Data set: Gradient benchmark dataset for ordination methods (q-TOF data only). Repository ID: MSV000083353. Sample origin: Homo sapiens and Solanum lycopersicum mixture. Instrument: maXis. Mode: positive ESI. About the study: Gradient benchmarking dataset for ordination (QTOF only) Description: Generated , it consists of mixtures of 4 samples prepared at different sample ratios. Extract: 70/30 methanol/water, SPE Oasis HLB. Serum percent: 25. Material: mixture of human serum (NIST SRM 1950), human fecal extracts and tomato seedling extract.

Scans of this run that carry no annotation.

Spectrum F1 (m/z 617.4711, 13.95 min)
m/z	norm. int.
171.1151	6
204.9679	10
247.9310	7
287.9462	6
289.9521	7
290.9294	8
331.9452	7
335.2209	26
336.2228	6
337.2359	9
339.2493	22
349.9808	7
351.9583	13
393.9749	15
413.9749	8
415.9765	18
455.9903	12
475.9925	15
477.9977	24
540.0085	64
558.0219	25
617.4747	100

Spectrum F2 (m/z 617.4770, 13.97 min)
m/z	norm. int.
175.1558	3
309.9510	3
311.9474	3
329.9611	5
331.9627	8
335.2209	25
336.2230	8
337.2076	3
337.2362	4
339.2511	16
351.9643	6
393.9689	5
395.9679	3
415.9737	4
455.9860	8
475.9903	10
477.9867	12
494.0087	3
540.0062	40
558.0065	9
615.4227	3
617.4728	100

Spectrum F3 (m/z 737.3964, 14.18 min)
m/z	norm. int.
109.1000	2
123.1203	2
286.0287	14
287.0305	4
288.0237	6
318.0554	15
319.0572	3
320.0497	4
321.2568	2
342.2780	100
343.2823	25
346.0829	13
348.0785	4
705.3662	23
706.3763	18
707.3657	12
708.3613	4

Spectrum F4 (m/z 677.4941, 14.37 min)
m/z	norm. int.
125.0962	4
184.0716	21
195.0023	6
227.1400	4
235.1677	5
245.0466	5
309.2526	6
310.2660	5
311.2704	5
355.2671	5
356.2666	12
358.2832	5
358.3147	5
370.3585	6
377.1730	8
378.1738	4
517.4011	6
639.4551	5
674.5207	7
675.4014	5
675.4978	6
677.4946	100

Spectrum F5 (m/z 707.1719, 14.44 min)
m/z	norm. int.
134.9819	4
167.0534	3
223.0633	8
224.0653	4
225.0536	4
285.0114	5
286.0101	4
287.0074	5
299.0650	8
300.0632	5
301.0614	8
302.0602	3
355.0708	10
356.0707	9
357.0677	13
358.0647	6
359.0323	6
360.0295	5
361.0298	7
373.0974	3
431.0906	3
707.1698	100

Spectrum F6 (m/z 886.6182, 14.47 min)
m/z	norm. int.
243.2118	3
304.1621	2
323.2730	8
324.2803	3
340.2749	2
341.2849	14
342.2910	4
357.2762	18
358.2817	5
492.3051	3
494.3268	100
495.3311	37
496.3421	5
850.6082	3
851.5980	4
884.4623	5
884.6060	55
886.6177	14

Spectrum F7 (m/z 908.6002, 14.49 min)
m/z	norm. int.
111.1274	7
245.1595	5
265.2720	6
305.9879	7
465.3832	5
516.3102	16
738.5749	6
906.5711	12
906.6183	8
908.5950	100

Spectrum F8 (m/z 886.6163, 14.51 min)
m/z	norm. int.
175.1513	2
187.1492	3
209.1564	2
236.0902	2
297.2543	2
323.2735	8
324.2888	2
341.2863	18
342.2833	5
357.2788	27
358.1967	2
358.2832	6
492.3090	4
494.2336	2
494.3263	100
495.3279	25
496.3377	4
717.5355	2
850.5916	6
884.4910	3
884.6102	23
886.6202	6

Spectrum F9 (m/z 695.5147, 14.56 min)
m/z	norm. int.
125.0951	4
134.1086	3
145.1035	4
165.1507	5
202.0914	4
229.0420	4
231.1009	3
281.1416	4
327.2988	4
342.2081	4
395.2710	7
522.5207	10
523.5396	5
552.5323	7
573.4917	4
575.4178	4
619.5094	4
677.5056	6
693.4797	6
693.5404	5
693.6033	4
695.5240	100

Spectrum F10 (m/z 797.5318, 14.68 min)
m/z	norm. int.
81.0649	5
127.0390	5
135.1148	6
184.0716	15
284.8019	5
297.1362	5
308.2241	4
335.2580	5
339.2825	7
386.3076	5
404.3147	7
433.2192	4
481.2702	4
497.3029	5
519.2925	43
520.2997	13
521.2961	5
538.5242	6
629.4688	5
630.4634	6
795.5292	6
797.5209	100

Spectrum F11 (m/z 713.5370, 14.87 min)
m/z	norm. int.
133.0964	10
140.0457	7
147.1198	9
153.0561	13
175.1485	8
201.1632	15
250.1467	8
252.2620	18
263.2405	10
264.2691	100
265.2700	6
272.2633	14
282.2784	7
305.1703	22
318.2772	7
337.2717	17
339.2747	12
414.2583	8
414.2978	25
433.2579	18
518.4975	16
599.5050	28

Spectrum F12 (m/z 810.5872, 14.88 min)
m/z	norm. int.
109.1037	6
135.1147	7
146.9794	5
154.0564	5
184.0739	78
185.0698	6
203.1425	7
216.1843	10
229.1672	5
229.1974	6
236.0872	15
265.2488	5
297.2193	10
321.2549	16
322.2525	5
330.1664	8
339.2711	37
340.2709	13
410.2332	6
492.3138	100
493.3169	34
510.3262	5

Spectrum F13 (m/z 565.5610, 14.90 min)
m/z	norm. int.
135.1156	5
137.0999	5
183.1109	5
209.1397	5
264.2723	26
266.2025	5
281.2970	18
282.2778	96
283.2826	16
284.3005	8
299.2898	13
299.3155	11
300.3198	8
301.3166	8
309.3097	12
310.2475	7
310.3075	100
311.3064	18
324.3539	6
327.3380	13
328.3344	6
563.4489	5

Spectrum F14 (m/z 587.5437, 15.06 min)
m/z	norm. int.
118.0238	9
164.1577	10
187.1538	9
245.1417	8
277.1315	9
299.1422	9
311.9542	9
367.1535	8
388.0910	8
393.9692	15
411.9931	9
413.9882	10
455.9807	9
475.8658	10
475.9967	21
558.0201	100
559.0303	32
560.0265	8
585.0626	9
585.4483	9
586.0294	33

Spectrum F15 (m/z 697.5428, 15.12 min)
m/z	norm. int.
109.1014	11
147.1131	7
158.0737	9
177.1296	10
201.1588	11
215.1844	10
243.2076	8
279.1512	7
321.2525	14
322.2495	7
323.2627	34
324.2677	11
339.2668	14
340.2696	18
401.2263	9
401.2763	15
402.2794	7
414.3017	25
415.3047	18
573.4839	12
574.4995	10
697.5444	100

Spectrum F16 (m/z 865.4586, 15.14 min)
m/z	norm. int.
175.1425	4
223.0533	2
277.0414	2
323.2524	6
480.4091	2
499.3863	3
534.3090	2
580.2897	3
654.9879	3
697.3613	3
697.5381	100
698.5443	46
699.5455	10
845.5173	3
863.5994	4

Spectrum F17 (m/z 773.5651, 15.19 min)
m/z	norm. int.
111.1112	18
184.0542	23
184.0751	68
229.1972	22
309.1617	19
321.2678	23
349.1935	21
351.1702	18
359.2963	32
360.2917	19
413.2038	18
415.2178	20
415.2848	100
416.2867	25
470.4117	19
554.3665	18
606.4167	29
694.4609	18
711.4555	18
740.5099	18
770.4971	21
771.5676	37

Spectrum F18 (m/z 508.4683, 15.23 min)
m/z	norm. int.
95.0929	5
106.0959	7
123.0546	5
169.1039	7
181.0628	6
184.0664	5
224.2259	11
224.2476	30
225.2369	12
236.2417	100
237.0902	8
237.2395	9
238.2500	9
240.0001	5
254.2554	18
255.2569	7
280.2535	8
392.2973	5
449.7926	8
450.2160	5

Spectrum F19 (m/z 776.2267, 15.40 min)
m/z	norm. int.
167.0525	10
223.0639	38
224.0615	18
225.0406	22
281.0500	14
285.0093	40
299.0657	66
300.0630	14
301.0577	12
355.0690	100
356.0737	32
357.0706	27
359.0287	38
360.0309	14
361.0207	9
371.1035	38
372.1010	11
373.0842	9
415.0347	10
429.0911	26
430.0743	13
445.1317	10

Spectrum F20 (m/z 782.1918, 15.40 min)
m/z	norm. int.
184.0695	14
223.0619	8
224.0629	7
225.0565	7
226.0439	7
287.0137	7
299.0677	13
300.0667	12
301.0585	16
303.0522	5
355.0786	15
356.0762	18
357.0665	17
358.0645	11
359.0332	7
359.0644	6
361.0440	14
362.0324	7
362.3061	5
372.0964	6
373.1002	10
782.1998	100

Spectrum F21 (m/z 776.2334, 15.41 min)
m/z	norm. int.
167.0538	10
223.0658	40
224.0624	8
225.0463	25
281.0522	11
285.0101	40
297.0862	8
299.0647	60
300.0663	12
341.0247	12
354.9713	8
355.0731	100
356.0739	33
357.0729	15
359.0343	52
360.0376	13
361.0275	8
371.0779	8
371.1130	28
372.1157	9
373.0894	10
429.0951	20

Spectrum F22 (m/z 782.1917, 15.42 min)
m/z	norm. int.
223.0620	8
224.0719	7
225.0482	12
226.0444	7
285.0192	6
286.0047	7
299.0662	12
300.0579	10
301.0578	13
355.0706	11
356.0638	16
357.0653	24
358.0595	11
359.0213	8
359.0592	6
360.0254	7
361.0248	8
362.3015	6
371.0983	7
373.0995	9
431.0779	7
782.1808	100

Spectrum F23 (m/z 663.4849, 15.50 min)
m/z	norm. int.
123.1174	6
128.0318	15
142.0751	6
167.0419	7
193.1242	9
224.1755	6
265.1078	6
335.2397	6
383.1420	12
421.2664	21
422.2750	6
439.2090	13
495.2682	21
496.2647	10
551.3331	13
552.3389	9
576.4568	26
577.4628	7
601.4760	7
645.4777	11
661.5308	6
663.4895	100

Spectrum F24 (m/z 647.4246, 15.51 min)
m/z	norm. int.
153.0977	5
175.1183	5
191.1398	4
197.0775	7
242.8511	4
255.0983	4
289.0900	4
295.0802	4
311.2532	4
324.1552	5
375.3892	4
396.2128	5
423.1730	5
443.3871	4
479.2378	14
535.3006	13
536.2837	6
591.3517	8
592.3715	5
593.3655	4
645.4808	7
647.4218	100

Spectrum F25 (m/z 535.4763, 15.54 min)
m/z	norm. int.
109.1016	6
123.1155	4
147.1192	3
168.1478	2
173.1274	4
209.0857	3
225.0532	2
279.2301	4
281.2996	15
282.2141	3
282.2813	100
283.2796	9
284.2835	3
299.3091	22
305.1794	3
307.1588	3
309.1093	3
310.2934	3
324.3567	3
333.1784	4
377.2592	3
378.2745	2

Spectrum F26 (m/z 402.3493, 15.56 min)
m/z	norm. int.
97.0684	6
107.0485	6
117.9642	6
121.0617	5
136.0545	29
137.0607	100
138.0676	57
149.0606	10
149.0965	12
150.0636	11
163.0769	18
164.0767	7
177.0599	9
177.0912	95
178.0957	14
191.1144	13
192.1107	6
206.1360	7
227.9980	5
289.9595	5
330.2440	5
402.3465	26

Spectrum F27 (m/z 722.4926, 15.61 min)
m/z	norm. int.
121.1057	2
149.0006	7
439.2057	17
440.2098	7
495.1873	5
495.2704	78
496.2169	3
496.2697	34
497.2709	8
551.2739	10
551.3304	100
552.2545	3
552.3368	35
553.3372	8
595.4760	3
607.3950	72
608.3979	22
609.3996	6
663.4548	43
664.4609	19
665.4802	5
685.4424	27

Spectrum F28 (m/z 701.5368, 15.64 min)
m/z	norm. int.
121.0979	4
157.1185	4
183.0437	4
195.0023	5
284.3024	4
323.2550	5
342.2459	4
401.2678	100
402.2725	24
416.2531	5
417.2603	11
495.2605	4
522.5171	5
573.4852	10
575.5189	5
576.5029	4
641.5086	15
642.5214	4
698.5402	7
699.5096	7
699.5520	9
701.5276	63

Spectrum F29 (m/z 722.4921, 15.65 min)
m/z	norm. int.
383.1442	3
439.2043	20
440.2115	4
495.2680	92
496.2716	32
497.2741	5
551.3304	100
552.3328	37
553.3397	6
607.3920	80
608.3945	34
609.3996	8
663.4539	40
664.4583	20
665.4566	3
685.4372	18

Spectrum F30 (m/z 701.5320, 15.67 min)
m/z	norm. int.
125.0208	3
323.2573	5
401.2664	100
402.2694	25
403.2777	3
599.5052	3
699.5211	2
701.5328	72

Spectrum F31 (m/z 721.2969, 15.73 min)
m/z	norm. int.
165.0933	3
383.1476	5
439.2039	19
440.2062	5
495.1447	3
495.2686	94
496.2030	2
496.2686	31
497.2787	6
551.3271	100
552.2508	2
552.3309	35
553.3889	30
554.3936	9
595.4709	3
607.3127	6
607.3846	82
608.3907	25
609.3992	3
663.4514	39
664.4550	19
665.4562	5

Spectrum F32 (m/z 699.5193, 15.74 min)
m/z	norm. int.
125.0194	4
147.1206	2
321.2023	4
321.2393	37
322.2457	8
401.2685	100
402.2693	22
417.2630	3
597.4799	5
621.4683	2
639.5018	2
697.5018	3
699.5182	72

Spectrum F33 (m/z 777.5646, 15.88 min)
m/z	norm. int.
103.0411	6
109.0667	4
117.0910	4
175.1392	4
205.1284	4
299.1778	4
320.2718	4
349.2614	6
355.0660	6
356.0707	5
359.0370	4
373.0983	4
389.2526	4
401.2665	84
402.2711	21
403.2803	4
476.4511	5
517.6835	4
699.4827	4
774.4092	4
775.5518	6
777.5620	100

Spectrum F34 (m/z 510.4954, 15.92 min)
m/z	norm. int.
96.0811	4
102.0704	4
123.0494	4
193.0842	4
196.2043	14
207.1313	4
208.2045	100
209.1804	5
209.2069	14
224.2343	5
226.2123	20
227.2177	4
236.2343	47
237.2401	17
251.1193	4
252.2648	5
254.2439	10
256.2678	7
264.2684	41
265.2687	6
282.2721	5
283.2707	5

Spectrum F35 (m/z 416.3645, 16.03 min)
m/z	norm. int.
91.0510	2
95.0895	3
109.1057	3
119.0871	8
122.0759	4
123.0673	4
123.0814	5
135.0809	2
137.0426	3
138.0672	3
143.0865	2
150.0697	22
151.0757	100
152.0806	14
177.0888	6
177.1277	3
187.1444	2
191.1079	22
192.1049	3
205.1211	2
241.0428	2
416.3633	21

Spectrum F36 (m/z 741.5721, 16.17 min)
m/z	norm. int.
135.1145	26
137.1301	27
151.1111	29
153.0939	32
160.0117	31
165.0907	69
177.0864	40
194.9936	30
237.1026	28
249.1298	29
267.1196	32
321.2375	27
328.1343	31
363.1733	79
476.2975	27
573.4921	100
626.5025	27
639.5204	32
640.5447	34
681.5313	37
699.9592	30
739.5399	81

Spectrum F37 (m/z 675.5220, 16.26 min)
m/z	norm. int.
113.0636	4
125.0211	4
277.2524	8
295.2614	8
296.2648	3
319.2552	2
321.2380	27
322.2448	8
323.2555	11
324.2515	3
377.2680	100
378.2716	24
401.2640	4
573.4952	3
574.4742	2
575.4922	2
672.5324	13
673.5278	7
675.5212	35

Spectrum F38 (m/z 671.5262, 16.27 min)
m/z	norm. int.
113.0588	3
115.0669	4
135.1193	3
149.1317	3
201.1618	4
210.1515	3
277.2543	27
278.2563	4
295.2628	17
296.2727	4
309.2353	7
321.1756	4
321.2363	4
353.1488	3
359.2384	3
369.2402	3
377.2665	13
611.5179	5
615.4950	3
669.4914	3
669.8588	3
671.5227	100

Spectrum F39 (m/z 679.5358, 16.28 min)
m/z	norm. int.
97.1057	8
113.0581	13
133.1036	9
179.0971	8
205.1965	9
211.0641	8
277.2425	9
303.2639	16
321.2171	9
321.2422	10
321.2786	20
322.2391	20
377.2628	66
378.2645	38
379.2822	11
401.2687	100
402.2736	19
403.2839	38
558.0377	8
622.5270	8
676.5128	15
677.5374	68

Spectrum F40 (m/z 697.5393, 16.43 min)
m/z	norm. int.
121.0965	4
137.0549	6
208.0950	5
266.2590	5
299.2278	5
300.2481	5
313.2185	5
313.2742	4
321.2498	5
321.2806	6
335.1714	4
335.2524	10
336.1290	5
337.2762	4
353.2019	4
399.2344	4
409.1911	5
417.2657	4
475.3130	4
637.5149	5
695.5327	5
697.5318	100

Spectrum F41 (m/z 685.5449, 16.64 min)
m/z	norm. int.
109.1017	13
124.1166	6
133.1035	6
139.1371	6
149.1313	7
161.1347	8
164.0113	6
237.2189	9
239.2448	8
255.1246	10
263.2326	8
303.2831	8
323.2585	17
337.2710	13
573.4881	30
574.4985	12
575.5051	24
682.4610	6
682.5492	24
682.6229	6
683.5405	20
685.5401	100

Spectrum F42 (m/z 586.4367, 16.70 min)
m/z	norm. int.
111.0791	5
191.1868	6
240.8498	6
248.9733	7
306.1256	7
336.1799	5
362.1889	15
371.9791	6
393.9659	6
418.2499	42
419.2649	6
455.9956	6
474.3124	100
475.2624	6
475.3141	27
475.9844	9
529.4590	7
530.3857	20
531.3695	5
558.0158	37
559.0151	11
586.4314	8

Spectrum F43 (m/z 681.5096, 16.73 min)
m/z	norm. int.
113.0597	3
125.0195	8
342.2384	2
401.1637	2
401.2684	100
402.2733	31
403.2681	4
679.5667	2
681.5110	83

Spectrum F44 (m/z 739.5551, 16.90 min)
m/z	norm. int.
131.0887	39
132.1036	52
139.0771	41
189.0074	35
252.1259	35
333.1527	94
377.2618	100
378.2701	52
431.7725	32
474.0313	33
599.0795	34
608.9639	42
616.7148	33
737.5290	50
